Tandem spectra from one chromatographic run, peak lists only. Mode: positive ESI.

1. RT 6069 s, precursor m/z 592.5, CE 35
BEGIN PEAKS
* 330.3 (8)
* 338.3 (3)
* 574.6 (100)
* 575.6 (2)
* 592.4 (6)
END PEAKS

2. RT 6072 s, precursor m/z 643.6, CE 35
BEGIN PEAKS
* 223.2 (5)
* 270.0 (4)
* 308.3 (4)
* 335.4 (100)
* 336.4 (22)
* 337.5 (4)
* 376.2 (4)
* 391.3 (4)
* 393.4 (4)
* 410.4 (4)
* 432.6 (4)
* 434.2 (7)
* 455.4 (6)
* 458.9 (4)
* 467.4 (6)
* 485.0 (5)
* 525.5 (4)
* 555.5 (6)
* 585.5 (4)
* 597.5 (12)
* 599.5 (5)
* 601.6 (5)
* 607.1 (4)
* 611.4 (8)
* 621.1 (6)
* 625.5 (52)
* 626.4 (13)
* 643.7 (8)
END PEAKS

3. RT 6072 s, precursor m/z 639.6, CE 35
BEGIN PEAKS
* 189.1 (4)
* 200.9 (2)
* 204.9 (2)
* 249.4 (4)
* 308.5 (2)
* 369.3 (11)
* 371.4 (17)
* 373.2 (4)
* 387.1 (8)
* 389.3 (48)
* 406.8 (27)
* 429.8 (4)
* 593.3 (3)
* 603.5 (2)
* 611.6 (35)
* 620.9 (20)
* 621.6 (100)
END PEAKS

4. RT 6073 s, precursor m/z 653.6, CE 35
BEGIN PEAKS
* 190.9 (5)
* 201.1 (10)
* 215.1 (8)
* 219.0 (4)
* 265.4 (6)
* 313.4 (5)
* 323.0 (6)
* 327.1 (5)
* 333.4 (7)
* 341.3 (5)
* 345.3 (5)
* 355.3 (6)
* 369.3 (6)
* 371.4 (8)
* 383.4 (45)
* 389.1 (18)
* 401.3 (19)
* 407.1 (7)
* 425.2 (4)
* 439.2 (10)
* 443.4 (8)
* 530.7 (4)
* 565.3 (5)
* 597.3 (4)
* 599.5 (14)
* 600.4 (5)
* 634.7 (31)
* 635.6 (100)
END PEAKS

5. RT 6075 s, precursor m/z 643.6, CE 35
BEGIN PEAKS
* 238.8 (3)
* 240.4 (3)
* 253.1 (3)
* 271.1 (3)
* 284.3 (4)
* 287.9 (3)
* 308.8 (3)
* 335.4 (100)
* 336.5 (25)
* 369.2 (4)
* 392.3 (4)
* 481.7 (3)
* 509.3 (2)
* 510.3 (4)
* 523.1 (2)
* 565.1 (3)
* 569.6 (3)
* 572.5 (3)
* 583.7 (5)
* 585.4 (3)
* 597.2 (6)
* 597.8 (4)
* 599.5 (5)
* 613.7 (2)
* 625.0 (27)
* 625.8 (23)
* 626.8 (6)
* 643.5 (5)
END PEAKS

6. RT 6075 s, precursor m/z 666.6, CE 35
BEGIN PEAKS
* 223.0 (5)
* 301.7 (5)
* 311.3 (12)
* 312.6 (7)
* 319.2 (5)
* 345.2 (5)
* 362.0 (5)
* 371.2 (7)
* 389.4 (28)
* 407.0 (14)
* 415.3 (9)
* 417.4 (14)
* 467.4 (6)
* 469.5 (8)
* 498.3 (10)
* 499.3 (13)
* 509.4 (5)
* 519.7 (6)
* 551.2 (5)
* 563.5 (7)
* 596.9 (18)
* 609.7 (9)
* 611.4 (5)
* 621.4 (12)
* 623.4 (6)
* 625.6 (5)
* 631.5 (7)
* 649.4 (100)
END PEAKS

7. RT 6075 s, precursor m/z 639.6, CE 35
BEGIN PEAKS
* 186.9 (2)
* 205.1 (4)
* 215.2 (2)
* 219.1 (3)
* 249.2 (2)
* 283.4 (2)
* 305.0 (2)
* 311.2 (3)
* 369.2 (8)
* 371.3 (23)
* 373.1 (7)
* 387.2 (9)
* 388.8 (14)
* 389.4 (50)
* 390.6 (2)
* 406.3 (4)
* 406.9 (28)
* 411.4 (3)
* 430.1 (8)
* 583.5 (3)
* 593.0 (2)
* 593.8 (3)
* 595.6 (2)
* 603.4 (3)
* 611.4 (31)
* 620.9 (18)
* 621.6 (100)
* 639.3 (3)
END PEAKS

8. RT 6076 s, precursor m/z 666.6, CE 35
BEGIN PEAKS
* 225.0 (12)
* 295.0 (13)
* 310.3 (17)
* 312.2 (10)
* 338.3 (10)
* 369.2 (10)
* 388.1 (9)
* 389.3 (23)
* 390.2 (12)
* 407.3 (9)
* 414.9 (9)
* 416.2 (18)
* 430.6 (8)
* 499.3 (13)
* 500.5 (19)
* 509.3 (18)
* 536.9 (9)
* 587.6 (14)
* 601.5 (12)
* 605.3 (10)
* 606.3 (9)
* 622.4 (70)
* 630.2 (11)
* 632.7 (12)
* 638.1 (11)
* 639.6 (11)
* 640.6 (10)
* 650.5 (100)
END PEAKS

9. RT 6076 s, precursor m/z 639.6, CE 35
BEGIN PEAKS
* 191.4 (6)
* 202.1 (6)
* 250.2 (8)
* 282.4 (57)
* 283.3 (32)
* 333.5 (32)
* 335.4 (15)
* 369.6 (13)
* 370.3 (12)
* 371.4 (13)
* 372.4 (19)
* 373.3 (20)
* 389.4 (29)
* 390.4 (39)
* 391.3 (22)
* 406.9 (12)
* 407.9 (33)
* 409.1 (7)
* 423.2 (6)
* 594.6 (15)
* 595.6 (57)
* 605.3 (8)
* 609.4 (32)
* 612.4 (33)
* 613.1 (5)
* 613.7 (20)
* 622.5 (92)
* 623.4 (100)
END PEAKS

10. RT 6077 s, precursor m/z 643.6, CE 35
BEGIN PEAKS
* 247.2 (4)
* 255.2 (4)
* 283.1 (5)
* 293.1 (4)
* 308.4 (10)
* 309.5 (6)
* 328.6 (5)
* 334.8 (19)
* 335.4 (100)
* 336.5 (23)
* 337.4 (4)
* 346.1 (6)
* 372.9 (5)
* 389.3 (7)
* 391.5 (4)
* 477.5 (4)
* 555.1 (5)
* 582.8 (8)
* 583.6 (6)
* 585.6 (9)
* 589.4 (6)
* 597.1 (6)
* 597.7 (12)
* 607.3 (12)
* 624.3 (14)
* 625.7 (83)
* 626.6 (17)
* 643.9 (16)
END PEAKS

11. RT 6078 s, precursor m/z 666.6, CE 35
BEGIN PEAKS
* 201.3 (4)
* 243.3 (4)
* 249.2 (4)
* 251.5 (4)
* 279.3 (6)
* 311.4 (17)
* 330.3 (4)
* 336.4 (7)
* 337.1 (6)
* 356.4 (4)
* 389.2 (21)
* 406.8 (4)
* 415.4 (7)
* 417.4 (8)
* 465.4 (7)
* 475.1 (4)
* 481.5 (10)
* 498.4 (5)
* 499.4 (19)
* 502.3 (4)
* 521.2 (4)
* 535.5 (8)
* 593.4 (9)
* 607.5 (8)
* 611.8 (4)
* 631.3 (4)
* 649.4 (100)
* 650.6 (7)
END PEAKS

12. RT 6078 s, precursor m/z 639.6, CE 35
BEGIN PEAKS
* 187.1 (2)
* 188.9 (4)
* 191.1 (3)
* 205.1 (4)
* 249.2 (4)
* 283.4 (3)
* 308.4 (3)
* 311.3 (2)
* 341.3 (6)
* 369.2 (12)
* 371.2 (25)
* 373.3 (4)
* 387.3 (11)
* 389.2 (59)
* 391.3 (2)
* 406.9 (30)
* 443.3 (3)
* 466.9 (2)
* 551.3 (4)
* 583.3 (2)
* 603.4 (3)
* 611.7 (23)
* 620.9 (34)
* 621.6 (100)
* 622.4 (2)
END PEAKS

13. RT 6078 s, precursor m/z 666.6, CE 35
BEGIN PEAKS
* 216.0 (8)
* 219.3 (10)
* 237.2 (6)
* 311.2 (21)
* 338.4 (11)
* 369.6 (7)
* 374.2 (10)
* 389.4 (37)
* 390.2 (9)
* 407.8 (11)
* 415.3 (23)
* 470.3 (10)
* 488.1 (13)
* 500.6 (9)
* 515.4 (10)
* 555.0 (7)
* 567.6 (11)
* 588.1 (8)
* 611.8 (10)
* 622.4 (20)
* 624.8 (11)
* 637.4 (9)
* 640.0 (11)
* 649.4 (29)
* 650.5 (100)
* 651.5 (18)
* 653.9 (8)
* 661.7 (7)
END PEAKS

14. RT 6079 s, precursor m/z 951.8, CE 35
BEGIN PEAKS
* 415.1 (3)
* 430.2 (2)
* 431.1 (26)
* 432.1 (10)
* 433.2 (9)
* 434.2 (6)
* 447.1 (5)
* 449.2 (9)
* 476.2 (4)
* 503.4 (5)
* 508.3 (3)
* 516.5 (3)
* 517.1 (3)
* 655.2 (3)
* 683.3 (7)
* 684.8 (6)
* 697.6 (15)
* 698.8 (5)
* 701.5 (20)
* 702.6 (4)
* 755.5 (5)
* 770.6 (3)
* 872.8 (2)
* 875.8 (2)
* 933.9 (7)
* 934.8 (10)
* 935.9 (100)
* 936.9 (66)
END PEAKS

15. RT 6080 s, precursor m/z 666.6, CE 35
BEGIN PEAKS
* 283.3 (11)
* 295.4 (12)
* 310.0 (18)
* 311.7 (19)
* 355.1 (12)
* 389.7 (11)
* 390.5 (21)
* 397.3 (13)
* 405.7 (14)
* 406.9 (17)
* 415.3 (17)
* 416.3 (18)
* 444.6 (15)
* 461.3 (15)
* 464.5 (16)
* 466.5 (15)
* 500.4 (23)
* 514.0 (15)
* 533.7 (18)
* 561.8 (13)
* 598.1 (13)
* 601.1 (29)
* 608.3 (14)
* 613.5 (25)
* 622.6 (59)
* 650.1 (100)
* 650.9 (70)
* 651.7 (18)
END PEAKS

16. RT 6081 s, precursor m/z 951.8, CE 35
BEGIN PEAKS
* 374.1 (7)
* 416.8 (4)
* 431.2 (29)
* 432.1 (23)
* 433.0 (15)
* 434.3 (5)
* 448.2 (7)
* 450.5 (4)
* 472.9 (10)
* 502.8 (8)
* 517.5 (5)
* 519.0 (4)
* 683.2 (4)
* 699.4 (11)
* 702.4 (18)
* 703.5 (7)
* 770.4 (7)
* 793.1 (4)
* 823.4 (5)
* 851.8 (6)
* 855.5 (6)
* 893.4 (5)
* 911.7 (7)
* 934.8 (5)
* 936.0 (55)
* 936.8 (100)
* 937.8 (82)
* 938.6 (5)
END PEAKS

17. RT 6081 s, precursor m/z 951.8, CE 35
BEGIN PEAKS
* 431.0 (22)
* 447.2 (4)
* 449.2 (4)
* 451.3 (3)
* 513.6 (2)
* 624.7 (3)
* 638.5 (4)
* 682.5 (3)
* 697.2 (10)
* 701.4 (9)
* 769.4 (4)
* 879.8 (3)
* 914.8 (3)
* 933.2 (7)
* 934.7 (6)
* 935.9 (100)
* 951.5 (4)
END PEAKS

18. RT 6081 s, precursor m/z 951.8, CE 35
BEGIN PEAKS
* 431.0 (47)
* 432.1 (11)
* 433.5 (3)
* 434.3 (2)
* 447.1 (7)
* 448.0 (2)
* 503.4 (2)
* 517.0 (4)
* 520.9 (2)
* 521.5 (2)
* 642.1 (2)
* 653.8 (2)
* 697.5 (3)
* 698.4 (12)
* 701.5 (15)
* 702.4 (3)
* 727.3 (2)
* 748.8 (2)
* 769.6 (7)
* 770.6 (3)
* 909.7 (5)
* 933.5 (5)
* 935.8 (100)
* 936.9 (65)
END PEAKS

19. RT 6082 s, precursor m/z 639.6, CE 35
BEGIN PEAKS
* 220.8 (7)
* 282.2 (50)
* 283.4 (31)
* 333.4 (27)
* 335.5 (18)
* 359.3 (7)
* 369.3 (11)
* 371.2 (18)
* 372.3 (32)
* 373.3 (9)
* 375.2 (7)
* 389.2 (28)
* 390.2 (48)
* 391.2 (22)
* 406.7 (8)
* 407.9 (21)
* 408.9 (12)
* 444.6 (8)
* 567.1 (10)
* 594.7 (19)
* 595.7 (58)
* 609.3 (23)
* 612.6 (25)
* 613.6 (9)
* 621.6 (14)
* 622.6 (96)
* 623.6 (100)
* 624.5 (11)
END PEAKS

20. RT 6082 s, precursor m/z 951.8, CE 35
BEGIN PEAKS
* 405.6 (2)
* 431.1 (23)
* 433.5 (3)
* 447.1 (3)
* 449.0 (7)
* 465.3 (4)
* 503.2 (3)
* 590.9 (3)
* 635.2 (2)
* 641.6 (3)
* 644.7 (2)
* 697.7 (6)
* 701.5 (19)
* 727.0 (2)
* 833.5 (2)
* 919.2 (3)
* 933.4 (9)
* 935.8 (100)
END PEAKS

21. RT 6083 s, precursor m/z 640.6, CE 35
BEGIN PEAKS
* 218.8 (6)
* 247.5 (7)
* 248.6 (5)
* 282.3 (44)
* 283.3 (22)
* 333.5 (20)
* 334.9 (17)
* 369.3 (11)
* 370.3 (7)
* 371.2 (13)
* 372.4 (18)
* 373.4 (6)
* 388.5 (10)
* 389.3 (19)
* 390.2 (29)
* 391.2 (24)
* 407.8 (28)
* 408.9 (18)
* 594.6 (18)
* 595.7 (55)
* 606.2 (11)
* 607.1 (9)
* 609.3 (31)
* 612.6 (30)
* 613.5 (19)
* 622.6 (89)
* 623.6 (100)
* 624.7 (5)
END PEAKS

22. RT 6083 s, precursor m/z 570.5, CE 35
BEGIN PEAKS
* 177.0 (2)
* 221.1 (2)
* 265.1 (3)
* 283.1 (3)
* 371.2 (100)
* 551.7 (11)
* 552.4 (6)
* 553.3 (52)
END PEAKS

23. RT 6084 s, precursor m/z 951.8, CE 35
BEGIN PEAKS
* 431.1 (16)
* 432.2 (24)
* 433.2 (14)
* 434.1 (4)
* 447.1 (4)
* 448.9 (7)
* 450.1 (6)
* 474.4 (8)
* 503.1 (4)
* 535.6 (4)
* 653.5 (3)
* 658.6 (3)
* 683.1 (4)
* 684.3 (6)
* 685.4 (5)
* 697.5 (4)
* 698.7 (8)
* 701.4 (3)
* 702.7 (11)
* 703.6 (6)
* 747.5 (3)
* 757.3 (4)
* 846.1 (4)
* 849.3 (3)
* 934.9 (5)
* 936.0 (7)
* 936.8 (100)
* 937.9 (75)
END PEAKS

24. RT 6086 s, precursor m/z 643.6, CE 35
BEGIN PEAKS
* 226.1 (11)
* 311.2 (10)
* 325.3 (28)
* 334.8 (12)
* 335.5 (86)
* 336.5 (63)
* 337.3 (39)
* 362.2 (13)
* 392.0 (11)
* 397.1 (11)
* 459.4 (15)
* 463.3 (10)
* 469.3 (10)
* 523.4 (11)
* 553.9 (15)
* 556.6 (49)
* 565.5 (13)
* 574.4 (10)
* 581.6 (12)
* 598.5 (31)
* 599.5 (13)
* 608.3 (24)
* 609.4 (9)
* 611.9 (15)
* 616.6 (12)
* 625.4 (23)
* 626.6 (91)
* 627.4 (100)
END PEAKS

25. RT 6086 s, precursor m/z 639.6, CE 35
BEGIN PEAKS
* 186.8 (2)
* 201.1 (3)
* 205.1 (4)
* 247.4 (4)
* 249.2 (4)
* 265.3 (3)
* 282.4 (40)
* 333.5 (6)
* 359.3 (2)
* 369.3 (14)
* 370.4 (6)
* 371.2 (21)
* 372.3 (10)
* 373.3 (4)
* 374.4 (4)
* 387.1 (8)
* 388.1 (5)
* 389.2 (41)
* 390.3 (12)
* 406.9 (23)
* 408.0 (6)
* 430.0 (3)
* 594.7 (46)
* 602.3 (2)
* 611.5 (20)
* 612.6 (15)
* 621.5 (100)
* 622.6 (69)
END PEAKS

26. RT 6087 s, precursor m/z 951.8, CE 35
BEGIN PEAKS
* 326.2 (3)
* 431.2 (32)
* 433.2 (4)
* 447.1 (4)
* 503.5 (2)
* 516.0 (2)
* 621.9 (3)
* 629.3 (2)
* 667.7 (2)
* 683.6 (4)
* 692.5 (2)
* 697.5 (11)
* 701.4 (11)
* 721.8 (3)
* 755.5 (2)
* 759.6 (4)
* 770.1 (3)
* 791.9 (6)
* 800.9 (5)
* 835.4 (2)
* 916.6 (4)
* 933.0 (3)
* 934.6 (10)
* 935.9 (100)
END PEAKS

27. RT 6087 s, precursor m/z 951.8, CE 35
BEGIN PEAKS
* 363.3 (5)
* 431.0 (14)
* 432.2 (21)
* 433.0 (6)
* 434.5 (3)
* 447.3 (5)
* 449.1 (5)
* 450.1 (6)
* 489.8 (6)
* 503.3 (4)
* 517.4 (6)
* 523.2 (3)
* 601.9 (4)
* 619.4 (3)
* 635.5 (4)
* 654.6 (5)
* 662.0 (3)
* 669.0 (4)
* 683.2 (4)
* 698.7 (6)
* 702.0 (6)
* 703.6 (9)
* 719.8 (3)
* 724.4 (3)
* 832.2 (4)
* 935.7 (8)
* 936.7 (88)
* 937.9 (100)
END PEAKS

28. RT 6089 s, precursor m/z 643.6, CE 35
BEGIN PEAKS
* 253.1 (14)
* 265.3 (8)
* 308.8 (11)
* 309.4 (8)
* 334.4 (30)
* 335.3 (100)
* 336.6 (52)
* 337.5 (37)
* 355.1 (8)
* 406.3 (8)
* 419.5 (9)
* 440.4 (10)
* 453.4 (8)
* 454.0 (9)
* 459.4 (12)
* 469.4 (8)
* 488.7 (12)
* 492.4 (10)
* 513.6 (10)
* 523.2 (22)
* 554.4 (8)
* 557.6 (8)
* 559.3 (10)
* 564.5 (8)
* 598.0 (14)
* 608.6 (34)
* 626.5 (64)
* 627.3 (51)
END PEAKS

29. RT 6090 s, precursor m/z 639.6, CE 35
BEGIN PEAKS
* 187.1 (4)
* 203.0 (3)
* 247.3 (8)
* 249.3 (4)
* 265.3 (7)
* 282.3 (69)
* 309.4 (4)
* 310.3 (4)
* 333.4 (7)
* 337.1 (3)
* 369.3 (19)
* 370.4 (10)
* 371.3 (26)
* 372.2 (7)
* 373.2 (8)
* 387.3 (13)
* 388.7 (13)
* 389.3 (44)
* 390.3 (20)
* 406.9 (41)
* 408.0 (16)
* 594.7 (75)
* 604.9 (5)
* 611.4 (22)
* 612.5 (19)
* 621.5 (100)
* 622.5 (80)
* 623.3 (5)
END PEAKS

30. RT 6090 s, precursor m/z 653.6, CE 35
BEGIN PEAKS
* 191.1 (11)
* 201.0 (21)
* 215.2 (18)
* 219.0 (11)
* 257.3 (9)
* 265.3 (10)
* 266.3 (12)
* 355.3 (17)
* 368.8 (10)
* 369.8 (17)
* 371.4 (10)
* 372.4 (9)
* 373.4 (9)
* 383.3 (100)
* 384.4 (34)
* 389.2 (36)
* 390.1 (10)
* 401.3 (24)
* 402.4 (14)
* 407.1 (8)
* 408.0 (9)
* 439.4 (24)
* 440.4 (13)
* 444.5 (9)
* 599.6 (13)
* 619.4 (11)
* 635.7 (26)
* 636.5 (84)
END PEAKS

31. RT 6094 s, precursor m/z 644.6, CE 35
BEGIN PEAKS
* 228.0 (18)
* 284.6 (6)
* 301.4 (5)
* 309.3 (9)
* 321.2 (6)
* 335.4 (65)
* 336.5 (100)
* 337.6 (21)
* 371.2 (5)
* 377.5 (13)
* 413.6 (8)
* 437.4 (6)
* 450.1 (14)
* 451.2 (6)
* 523.2 (13)
* 538.7 (7)
* 549.3 (5)
* 556.4 (9)
* 570.6 (6)
* 574.4 (5)
* 588.3 (5)
* 598.2 (16)
* 609.2 (11)
* 626.4 (71)
* 627.3 (29)
* 629.6 (5)
* 631.2 (12)
* 644.7 (12)
END PEAKS

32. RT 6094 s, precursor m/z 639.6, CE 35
BEGIN PEAKS
* 189.1 (3)
* 201.1 (3)
* 205.1 (3)
* 219.0 (4)
* 247.3 (4)
* 249.3 (9)
* 265.3 (6)
* 282.4 (91)
* 333.4 (12)
* 369.2 (14)
* 370.3 (10)
* 371.3 (28)
* 372.3 (9)
* 373.3 (4)
* 387.3 (9)
* 389.3 (44)
* 390.4 (18)
* 406.9 (19)
* 407.7 (11)
* 430.2 (4)
* 573.4 (4)
* 594.1 (10)
* 594.7 (74)
* 611.5 (22)
* 612.5 (23)
* 621.5 (100)
* 622.6 (72)
* 623.3 (5)
END PEAKS

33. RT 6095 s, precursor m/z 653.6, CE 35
BEGIN PEAKS
* 201.0 (20)
* 205.1 (6)
* 215.1 (7)
* 219.2 (5)
* 233.1 (5)
* 247.1 (5)
* 265.3 (11)
* 299.0 (4)
* 323.2 (9)
* 333.3 (8)
* 341.2 (11)
* 347.2 (5)
* 355.2 (11)
* 369.4 (7)
* 371.3 (14)
* 373.2 (6)
* 383.3 (73)
* 389.2 (24)
* 401.2 (24)
* 406.9 (9)
* 439.5 (10)
* 443.4 (7)
* 523.3 (5)
* 597.3 (5)
* 599.5 (10)
* 617.2 (4)
* 634.8 (59)
* 635.7 (100)
END PEAKS

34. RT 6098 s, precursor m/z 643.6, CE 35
BEGIN PEAKS
* 253.3 (3)
* 308.5 (6)
* 309.3 (5)
* 335.4 (100)
* 336.4 (24)
* 337.5 (4)
* 349.5 (4)
* 381.8 (3)
* 391.1 (5)
* 399.4 (3)
* 415.5 (7)
* 433.4 (4)
* 437.0 (3)
* 453.3 (4)
* 461.1 (5)
* 499.6 (3)
* 501.6 (3)
* 555.0 (4)
* 569.5 (6)
* 585.5 (9)
* 590.1 (4)
* 597.7 (9)
* 607.6 (6)
* 608.5 (5)
* 611.4 (3)
* 625.5 (52)
* 626.3 (14)
* 643.5 (16)
END PEAKS

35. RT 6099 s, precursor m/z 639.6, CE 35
BEGIN PEAKS
* 186.9 (2)
* 189.0 (3)
* 190.8 (2)
* 205.0 (3)
* 219.0 (2)
* 249.3 (5)
* 283.4 (3)
* 291.4 (2)
* 308.3 (5)
* 311.4 (3)
* 341.1 (3)
* 359.3 (3)
* 369.3 (16)
* 371.3 (34)
* 372.7 (4)
* 373.4 (5)
* 386.5 (4)
* 387.3 (7)
* 389.2 (80)
* 390.9 (2)
* 406.9 (36)
* 425.4 (3)
* 430.1 (2)
* 593.2 (4)
* 603.6 (4)
* 611.6 (30)
* 620.8 (69)
* 621.6 (100)
END PEAKS

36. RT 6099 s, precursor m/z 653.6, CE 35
BEGIN PEAKS
* 201.0 (23)
* 205.0 (9)
* 215.1 (19)
* 229.1 (8)
* 233.1 (13)
* 257.1 (12)
* 265.3 (9)
* 313.4 (7)
* 323.3 (8)
* 327.2 (11)
* 341.3 (13)
* 351.1 (9)
* 355.3 (23)
* 369.3 (12)
* 371.3 (13)
* 373.3 (8)
* 383.3 (99)
* 389.2 (16)
* 400.6 (7)
* 401.2 (31)
* 406.8 (14)
* 425.4 (7)
* 439.2 (17)
* 443.4 (9)
* 457.4 (6)
* 599.6 (12)
* 634.9 (76)
* 635.6 (100)
END PEAKS

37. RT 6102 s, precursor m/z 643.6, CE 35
BEGIN PEAKS
* 282.5 (4)
* 297.2 (4)
* 308.4 (6)
* 335.4 (100)
* 336.5 (20)
* 354.3 (3)
* 371.4 (4)
* 392.5 (5)
* 434.2 (6)
* 439.2 (4)
* 450.3 (3)
* 471.4 (3)
* 511.3 (3)
* 515.6 (3)
* 527.3 (4)
* 530.3 (4)
* 555.4 (3)
* 569.2 (4)
* 583.3 (3)
* 589.6 (3)
* 593.1 (3)
* 597.7 (10)
* 607.6 (6)
* 612.5 (3)
* 624.4 (6)
* 625.5 (37)
* 626.3 (26)
* 643.6 (9)
END PEAKS

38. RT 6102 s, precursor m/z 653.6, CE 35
BEGIN PEAKS
* 187.0 (9)
* 201.1 (23)
* 204.9 (7)
* 215.1 (18)
* 219.1 (6)
* 233.0 (10)
* 243.2 (5)
* 265.5 (6)
* 299.3 (8)
* 321.6 (7)
* 323.3 (8)
* 333.2 (7)
* 341.2 (7)
* 355.2 (8)
* 369.4 (12)
* 371.3 (11)
* 373.0 (9)
* 381.3 (5)
* 383.3 (74)
* 389.3 (20)
* 401.4 (23)
* 407.0 (13)
* 429.5 (9)
* 439.4 (12)
* 443.5 (9)
* 565.0 (5)
* 634.6 (39)
* 635.5 (100)
END PEAKS

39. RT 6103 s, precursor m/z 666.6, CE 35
BEGIN PEAKS
* 197.3 (7)
* 283.1 (12)
* 310.3 (28)
* 337.6 (14)
* 338.7 (10)
* 346.2 (7)
* 379.3 (11)
* 389.4 (36)
* 390.3 (10)
* 399.5 (7)
* 407.5 (15)
* 408.1 (16)
* 416.4 (7)
* 417.3 (20)
* 474.2 (7)
* 483.3 (7)
* 499.6 (11)
* 500.5 (16)
* 594.4 (14)
* 608.4 (10)
* 622.7 (7)
* 626.7 (10)
* 633.4 (7)
* 639.6 (21)
* 640.9 (10)
* 649.5 (43)
* 650.6 (100)
* 651.4 (10)
END PEAKS

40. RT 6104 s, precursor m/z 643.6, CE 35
BEGIN PEAKS
* 221.4 (4)
* 250.2 (3)
* 282.1 (3)
* 283.9 (3)
* 308.4 (4)
* 330.7 (3)
* 335.4 (100)
* 336.5 (33)
* 349.1 (4)
* 389.2 (4)
* 405.4 (2)
* 430.1 (3)
* 459.3 (3)
* 499.2 (3)
* 513.4 (3)
* 527.4 (3)
* 573.4 (4)
* 574.5 (3)
* 583.6 (4)
* 585.6 (7)
* 590.3 (3)
* 597.4 (16)
* 607.6 (6)
* 612.4 (3)
* 615.2 (8)
* 625.4 (38)
* 626.3 (17)
* 643.6 (7)
END PEAKS

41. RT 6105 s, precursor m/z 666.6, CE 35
BEGIN PEAKS
* 201.1 (5)
* 259.4 (4)
* 277.6 (7)
* 278.9 (8)
* 283.3 (8)
* 310.0 (9)
* 310.9 (11)
* 347.2 (5)
* 355.1 (6)
* 389.3 (10)
* 390.4 (7)
* 399.5 (6)
* 406.6 (6)
* 407.3 (7)
* 410.2 (4)
* 415.9 (7)
* 432.5 (4)
* 470.7 (6)
* 479.8 (5)
* 500.5 (17)
* 507.8 (5)
* 605.4 (5)
* 608.3 (10)
* 612.1 (8)
* 622.6 (23)
* 631.5 (5)
* 650.4 (100)
* 651.2 (12)
END PEAKS

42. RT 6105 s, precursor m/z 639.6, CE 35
BEGIN PEAKS
* 187.1 (4)
* 189.0 (5)
* 191.0 (3)
* 201.1 (4)
* 204.9 (2)
* 215.0 (3)
* 249.2 (9)
* 274.5 (2)
* 311.3 (4)
* 369.4 (20)
* 371.3 (36)
* 373.3 (3)
* 383.4 (2)
* 386.6 (5)
* 387.2 (14)
* 389.2 (76)
* 391.2 (3)
* 406.3 (6)
* 407.0 (37)
* 429.9 (8)
* 455.2 (4)
* 467.4 (3)
* 539.3 (3)
* 593.6 (2)
* 611.5 (48)
* 612.1 (3)
* 620.9 (47)
* 621.6 (100)
END PEAKS

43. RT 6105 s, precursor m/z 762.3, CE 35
BEGIN PEAKS
* 478.8 (2)
* 497.2 (8)
* 579.1 (3)
* 597.1 (4)
* 743.7 (2)
* 745.1 (100)
END PEAKS

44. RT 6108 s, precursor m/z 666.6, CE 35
BEGIN PEAKS
* 280.4 (8)
* 282.3 (9)
* 293.3 (9)
* 310.0 (11)
* 311.5 (10)
* 389.4 (28)
* 390.3 (9)
* 406.9 (18)
* 418.5 (11)
* 430.5 (9)
* 436.2 (7)
* 500.6 (16)
* 515.5 (9)
* 535.6 (11)
* 598.2 (10)
* 608.5 (11)
* 610.5 (10)
* 612.3 (8)
* 619.0 (7)
* 621.7 (10)
* 622.7 (26)
* 623.5 (16)
* 626.8 (8)
* 632.5 (13)
* 644.7 (11)
* 648.6 (9)
* 649.6 (32)
* 650.6 (100)
END PEAKS

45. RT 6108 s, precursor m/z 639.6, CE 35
BEGIN PEAKS
* 186.9 (3)
* 205.0 (4)
* 249.3 (6)
* 273.2 (4)
* 283.3 (4)
* 311.3 (3)
* 319.2 (3)
* 359.4 (3)
* 369.2 (20)
* 371.4 (33)
* 373.5 (4)
* 387.1 (12)
* 389.3 (78)
* 397.4 (2)
* 406.4 (10)
* 407.1 (34)
* 411.5 (4)
* 425.2 (2)
* 430.1 (6)
* 551.2 (3)
* 563.4 (4)
* 579.5 (3)
* 603.5 (3)
* 607.1 (5)
* 611.5 (52)
* 620.9 (34)
* 621.6 (100)
* 639.5 (3)
END PEAKS

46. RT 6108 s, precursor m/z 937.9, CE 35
BEGIN PEAKS
* 414.9 (3)
* 417.1 (100)
* 431.0 (41)
* 431.6 (5)
* 435.3 (18)
* 449.1 (25)
* 457.8 (6)
* 458.4 (6)
* 459.1 (5)
* 531.4 (3)
* 561.3 (3)
* 606.5 (3)
* 625.4 (6)
* 657.6 (3)
* 665.6 (7)
* 669.6 (9)
* 685.7 (12)
* 689.9 (4)
* 723.7 (4)
* 757.9 (4)
* 816.5 (3)
* 849.8 (6)
* 903.4 (4)
* 918.7 (8)
* 919.8 (6)
* 922.0 (5)
* 931.3 (3)
* 937.5 (8)
END PEAKS

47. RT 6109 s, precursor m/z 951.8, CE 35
BEGIN PEAKS
* 430.6 (5)
* 431.2 (10)
* 433.2 (7)
* 449.0 (3)
* 461.1 (2)
* 507.0 (4)
* 630.0 (2)
* 683.1 (8)
* 697.7 (12)
* 701.3 (11)
* 702.9 (3)
* 750.8 (3)
* 768.7 (6)
* 867.5 (4)
* 933.7 (3)
* 935.1 (27)
* 935.9 (100)
END PEAKS

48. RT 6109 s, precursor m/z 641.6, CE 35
BEGIN PEAKS
* 265.2 (9)
* 282.3 (64)
* 283.4 (25)
* 333.5 (25)
* 335.0 (18)
* 335.6 (11)
* 359.1 (9)
* 369.0 (10)
* 371.3 (27)
* 372.3 (31)
* 373.2 (18)
* 374.7 (15)
* 388.6 (15)
* 389.4 (9)
* 390.3 (27)
* 391.3 (19)
* 408.2 (16)
* 409.0 (24)
* 431.0 (13)
* 594.7 (24)
* 595.7 (100)
* 605.3 (8)
* 609.4 (11)
* 612.3 (31)
* 613.7 (36)
* 622.6 (82)
* 623.6 (72)
* 624.5 (27)
END PEAKS

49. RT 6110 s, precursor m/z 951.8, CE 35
BEGIN PEAKS
* 431.1 (21)
* 449.2 (9)
* 521.2 (3)
* 697.7 (5)
* 892.0 (2)
* 933.2 (2)
* 935.8 (100)
END PEAKS

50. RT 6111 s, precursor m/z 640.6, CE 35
BEGIN PEAKS
* 265.2 (8)
* 282.4 (79)
* 283.4 (19)
* 333.5 (22)
* 335.5 (6)
* 369.3 (9)
* 371.3 (20)
* 372.3 (26)
* 373.4 (21)
* 388.2 (11)
* 389.2 (32)
* 390.2 (34)
* 391.3 (29)
* 406.9 (13)
* 408.1 (16)
* 409.0 (16)
* 493.0 (10)
* 565.3 (14)
* 571.1 (7)
* 594.8 (8)
* 595.7 (67)
* 606.6 (12)
* 612.6 (30)
* 613.7 (33)
* 622.5 (100)
* 623.6 (83)
* 624.6 (14)
* 640.9 (7)
END PEAKS

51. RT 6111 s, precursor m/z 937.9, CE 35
BEGIN PEAKS
* 307.9 (5)
* 331.1 (8)
* 333.4 (4)
* 359.0 (8)
* 385.5 (12)
* 389.5 (6)
* 413.7 (9)
* 415.4 (5)
* 417.1 (100)
* 427.5 (4)
* 431.1 (95)
* 432.1 (4)
* 433.2 (22)
* 434.0 (10)
* 435.0 (24)
* 447.3 (12)
* 458.1 (8)
* 472.3 (5)
* 480.3 (15)
* 538.6 (4)
* 685.5 (14)
* 708.4 (8)
* 723.3 (4)
* 863.7 (7)
* 879.4 (7)
* 892.0 (6)
* 919.9 (6)
* 920.7 (4)
END PEAKS

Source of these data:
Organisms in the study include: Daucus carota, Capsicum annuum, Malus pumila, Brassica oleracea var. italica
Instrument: LTQ-FT (Thermo Fisher Scientific)
Sample: organism: Citrus sinensis; isolate: KDRI2022_SE62_KP011; tissue: peeled fruit
Study: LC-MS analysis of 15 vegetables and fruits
